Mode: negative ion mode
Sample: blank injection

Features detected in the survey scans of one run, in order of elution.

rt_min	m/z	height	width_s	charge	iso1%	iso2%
2.01	90.008	1.5e5	174	-	-	-
2.01	101.006	1.4e5	87	-	-	-
2.01	170.081	1.4e5	71	-	-	-
2.01	210.050	1.1e5	12	-	-	-
2.01	124.002	8.6e4	30	-	-	-
2.05	151.050	1.6e5	168	-	-	-
2.05	114.054	1.5e5	22	-	-	-
2.05	79.955	1.4e5	69	-	-	-
2.05	90.970	7.8e4	12	-	-	-
2.08	183.003	1.5e5	83	-	-	-
2.08	396.023	1.3e5	34	-	-	-
2.11	131.011	9.2e4	22	-	-	-
2.11	177.988	8.3e4	12	-	-	-
2.11	157.964	7.8e4	32	-	-	-
2.11	118.007	7.3e4	14	-	-	-
2.11	126.018	6.8e4	18	-	-	-
2.14	144.974	1.6e5	32	-	-	-
2.14	128.011	1.6e5	14	-	-	-
2.14	220.178	9.7e4	28	-	-	-
2.14	125.036	7.0e4	10	-	-	-
2.18	211.036	1.2e5	117	-	-	-
2.18	167.008	1.2e5	99	-	-	-
2.18	260.042	9.2e4	37	-	-	-
2.18	210.079	7.8e4	24	-	-	-
2.18	275.042	7.0e4	14	-	-	-
2.21	393.058	1.0e5	20	-	-	-
2.21	163.060	8.5e4	20	-	-	-
2.21	95.024	8.0e4	24	-	-	-
2.24	138.942	1.1e5	22	-	-	-
2.28	113.059	1.5e5	107	-	-	-
2.28	112.014	1.2e5	49	-	-	-
2.28	167.053	9.3e4	24	-	-	-
2.31	93.000	1.5e5	40	-	-	-
2.31	193.025	1.2e5	44	-	-	-
2.31	210.025	1.0e5	34	-	-	-
2.31	153.012	8.6e4	20	-	-	-
2.31	153.029	8.6e4	10	-	-	-
2.34	368.035	1.2e5	28	-	-	-
2.34	105.018	1.1e5	32	-	-	-
2.34	199.036	9.8e4	28	-	-	-
2.38	212.009	1.5e5	41	-	-	-
2.38	119.033	1.2e5	83	-	-	-
2.38	168.101	8.4e4	28	-	-	-
2.38	226.986	8.2e4	10	-	-	-
2.41	152.070	1.3e5	63	-	-	-
2.41	102.063	1.3e5	51	-	-	-
2.41	275.031	1.2e5	73	-	-	-
2.41	262.047	8.7e4	16	-	-	-
2.41	192.030	8.2e4	16	-	-	-
2.41	156.011	7.6e4	14	-	-	-
2.44	173.993	1.4e5	50	-	-	-
2.44	265.147	1.4e5	184	-	-	-
2.44	136.941	1.2e5	18	-	-	-
2.44	395.026	1.2e5	18	-	-	-
2.44	296.031	1.0e5	28	-	-	-
2.44	110.071	7.7e4	22	-	-	-
2.48	189.023	1.5e5	220	-	-	-
2.48	256.037	1.1e5	24	-	-	-
2.48	278.042	1.1e5	28	-	-	-
2.48	212.074	9.6e4	26	-	-	-
2.48	279.251	7.9e4	22	-	-	-
2.51	235.169	8.0e4	26	-	-	-
2.54	204.018	1.3e5	24	-	-	-
2.54	178.024	1.2e5	45	-	-	-
2.54	266.031	9.0e4	12	-	-	-
2.57	271.227	8.9e4	16	-	-	-
2.60	181.026	1.6e5	30	-	-	-
2.60	164.015	1.6e5	21	-	-	-
2.64	128.966	1.7e5	89	-	-	-
2.64	388.032	1.6e5	146	-	-	-
2.64	396.023	1.6e5	49	-	-	-
2.64	164.679	1.5e5	71	-	-	-
2.64	254.248	1.3e5	26	-	-	-
2.64	237.004	1.1e5	36	-	-	-
2.64	277.994	1.0e5	52	-	-	-
2.64	148.009	1.0e5	12	-	-	-
2.64	99.044	1.0e5	26	-	-	-
2.64	311.042	9.8e4	49	-	-	-
2.67	141.090	1.6e5	56	-	-	-
2.67	303.037	1.3e5	16	-	-	-
2.67	242.031	1.2e5	91	-	-	-
2.67	162.996	1.2e5	23	-	-	-
2.67	242.175	1.2e5	67	-	-	-
2.67	215.020	1.1e5	51	-	-	-
2.67	275.042	1.0e5	34	-	-	-
2.71	160.507	1.6e5	56	-	-	-
2.71	137.509	1.6e5	50	-	-	-
2.71	169.909	1.5e5	25	-	-	-
2.71	297.242	1.3e5	117	-	-	-
2.71	277.183	1.2e5	95	-	-	-
2.71	162.029	1.2e5	36	-	-	-
2.71	241.047	1.2e5	36	-	-	-
2.71	143.008	9.0e4	34	-	-	-
2.74	352.040	1.4e5	40	-	-	-
2.74	164.003	1.4e5	55	-	-	-
2.74	149.975	9.7e4	51	-	-	-
2.74	130.057	9.3e4	30	-	-	-
2.74	268.010	8.7e4	14	-	-	-
2.77	116.927	1.2e5	27	-	-	-
2.77	124.989	1.1e5	20	-	-	-
2.77	213.148	9.4e4	44	-	-	-
2.77	125.036	8.4e4	38	-	-	-
2.81	103.997	1.6e5	63	-	-	-
2.81	102.018	1.5e5	117	-	-	-
2.81	126.055	1.4e5	105	-	-	-
2.81	169.998	1.2e5	24	-	-	-
2.81	114.935	1.2e5	59	-	-	-
2.81	312.026	9.1e4	20	-	-	-
2.81	124.002	7.4e4	17	-	-	-
2.84	163.060	1.4e5	34	-	-	-
2.84	160.060	1.2e5	125	-	-	-
2.84	294.242	9.8e4	9	-	-	-
2.87	136.941	1.4e5	55	-	-	-
2.87	112.002	1.3e5	148	-	-	-
2.87	177.988	9.2e4	16	-	-	-
2.87	238.107	8.4e4	20	-	-	-
2.90	173.993	1.5e5	117	-	-	-
2.90	251.024	1.2e5	24	-	-	-
2.90	127.038	1.2e5	30	-	-	-
2.90	216.015	1.0e5	61	-	-	-
2.93	181.026	1.7e5	30	-	-	-
2.93	124.960	1.1e5	202	-	-	-
2.93	118.008	8.5e4	11	-	-	-
2.93	258.005	8.5e4	29	-	-	-
2.96	227.031	1.6e5	135	-	-	-
2.96	278.042	7.9e4	14	-	-	-
3.00	271.227	1.2e5	20	-	-	-
3.00	297.027	1.2e5	91	-	-	-
3.00	149.059	9.6e4	34	-	-	-
3.03	254.248	1.4e5	119	-	-	-
3.03	119.033	1.4e5	32	-	-	-
3.03	393.058	1.2e5	54	-	-	-
3.03	161.017	1.0e5	34	-	-	-
3.03	395.045	9.5e4	26	-	-	-
3.07	255.026	1.3e5	83	-	-	-
3.07	200.028	9.0e4	12	-	-	-
3.10	191.019	1.7e5	34	-	-	-
3.10	146.017	1.1e5	91	-	-	-
3.10	167.008	1.1e5	29	-	-	-
3.10	293.053	1.0e5	12	-	-	-
3.10	241.047	7.1e4	22	-	-	-
3.14	153.019	1.4e5	123	-	-	-
3.14	295.021	1.4e5	121	-	-	-
3.14	112.050	1.3e5	166	-	-	-
3.14	249.999	1.3e5	59	-	-	-
3.14	289.010	1.2e5	135	-	-	-
3.14	210.079	9.4e4	28	-	-	-
3.14	284.031	7.8e4	16	-	-	-
3.17	235.009	1.3e5	101	-	-	-
3.17	82.028	1.3e5	34	-	-	-
3.17	338.053	1.3e5	164	-	-	-
3.17	141.936	1.3e5	12	-	-	-
3.17	116.985	1.2e5	28	-	-	-
3.17	357.047	1.1e5	40	-	-	-
3.17	172.013	7.7e4	12	-	-	-
3.17	111.007	7.2e4	18	-	-	-
3.20	139.050	1.2e5	38	-	-	-
3.24	164.016	1.6e5	35	-	-	-
3.27	220.036	1.4e5	24	-	-	-
3.27	215.020	1.3e5	162	-	-	-
3.27	105.018	1.1e5	45	-	-	-
3.27	148.009	1.1e5	12	-	-	-
3.27	282.279	8.1e4	29	-	-	-
3.30	213.988	1.4e5	125	-	-	-
3.30	296.031	1.1e5	33	-	-	-
3.30	395.026	1.0e5	14	-	-	-
3.30	110.071	1.0e5	28	-	-	-
3.33	211.036	1.2e5	10	-	-	-
3.33	290.042	8.9e4	63	-	-	-
3.33	346.032	8.5e4	33	-	-	-
3.36	115.050	9.4e4	16	-	-	-
3.40	260.042	1.5e5	73	-	-	-
3.40	160.060	1.4e5	53	-	-	-
3.40	273.088	1.4e5	131	-	-	-
3.40	331.031	1.2e5	49	-	-	-
3.40	368.035	1.2e5	65	-	-	-
3.40	251.050	1.1e5	8	-	-	-
3.40	204.987	1.0e5	18	-	-	-
3.40	407.263	9.9e4	20	-	-	-
3.40	238.046	6.8e4	14	-	-	-
3.43	255.026	1.2e5	38	-	-	-
3.43	303.231	8.7e4	14	-	-	-
3.43	259.010	6.8e4	16	-	-	-
3.46	221.020	1.6e5	192	-	-	-
3.46	155.045	8.4e4	24	-	-	-
3.50	237.004	1.3e5	73	-	-	-
3.50	305.005	1.2e5	154	-	-	-
3.50	114.935	1.1e5	42	-	-	-
3.50	297.152	1.1e5	44	-	-	-
3.50	248.031	1.1e5	37	-	-	-
3.53	113.023	1.4e5	369	-	-	-
3.53	220.178	9.6e4	16	-	-	-
3.53	213.148	9.4e4	37	-	-	-
3.53	182.037	7.1e4	14	-	-	-
3.57	330.027	1.5e5	146	-	-	-
3.57	280.235	1.5e5	243	-	-	-
3.57	127.038	1.1e5	14	-	-	-
3.57	193.025	8.7e4	12	-	-	-
3.57	166.024	7.8e4	14	-	-	-
3.60	143.008	1.3e5	20	-	-	-
